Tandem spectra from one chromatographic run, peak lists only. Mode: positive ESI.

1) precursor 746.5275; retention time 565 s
725.8336 100
725.4977 94
447.2922 89
505.3335 68
117.0913 68
389.2481 63
726.1663 58
563.3745 51
621.4153 51
175.1317 41
679.4579 40
331.2075 34
737.5016 33
233.1739 33
186.1237 30
726.5052 29
743.4927 26
157.1056 25

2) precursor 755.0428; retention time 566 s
447.2904 100
505.3344 95
389.2495 78
117.0904 78
175.1316 76
563.3766 74
751.5193 70
752.5244 69
621.4173 67
679.4647 55
186.1244 55
737.4976 47
457.3093 44
233.1746 43
157.1047 38
331.2076 37
506.3351 35
215.1454 28

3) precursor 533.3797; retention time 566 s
533.3812 100
531.3866 30
249.1080 1
530.3788 1
158.9647 1
531.2736 1
531.4907 1

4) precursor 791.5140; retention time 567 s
757.5193 100
758.0204 79
758.5208 45
759.0205 18
789.5462 12
789.2089 9
788.8706 8
789.8748 5
791.5241 4
756.5082 4
759.5215 3
438.2874 2
788.5594 2
787.5552 2
365.1362 2

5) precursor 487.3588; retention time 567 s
487.3594 100
485.3585 47
240.9161 4
158.9651 3
375.2215 3

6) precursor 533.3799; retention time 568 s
533.3812 100
531.3857 44
530.3771 1
512.6754 1
531.8759 1

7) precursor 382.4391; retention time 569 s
382.4384 100
158.1891 3

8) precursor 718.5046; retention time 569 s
715.5256 100
716.5380 53
380.2449 48
467.3103 48
438.2907 46
714.9794 37
447.2926 36
409.2692 35
554.3722 31
262.2499 31
496.3269 29
525.8564 27
525.3541 26
583.3884 26
389.2502 26
438.7878 24
467.8127 24
714.7308 22

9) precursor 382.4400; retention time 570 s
382.4407 100
381.1179 2

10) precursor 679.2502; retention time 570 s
365.1351 100
337.1038 52
366.1368 24
677.4792 19
338.1078 11
676.4712 4
367.1431 3
508.5086 3
676.5333 2

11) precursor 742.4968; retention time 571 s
742.4963 100
739.5674 9
740.5798 6
740.5093 4
725.4982 4
740.8452 2
719.9955 2
719.4955 2
740.1783 2
725.8286 2
740.4335 1
505.3276 1
447.2918 1
621.4168 1
679.4639 1
738.9952 1
738.5056 1
737.5090 1

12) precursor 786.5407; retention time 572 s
786.5412 100
783.5978 4
784.5979 3
784.5335 2
783.8690 2
757.5209 2
758.0184 1
785.0260 1
447.2869 1
117.0903 1
784.2697 1
784.2153 1
505.3329 1
389.2501 1
784.0143 1
186.1217 1
175.1332 1
563.3779 1

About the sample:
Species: Homo sapiens
Instrument: impact
Method: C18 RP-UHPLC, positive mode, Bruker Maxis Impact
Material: Stool
Title: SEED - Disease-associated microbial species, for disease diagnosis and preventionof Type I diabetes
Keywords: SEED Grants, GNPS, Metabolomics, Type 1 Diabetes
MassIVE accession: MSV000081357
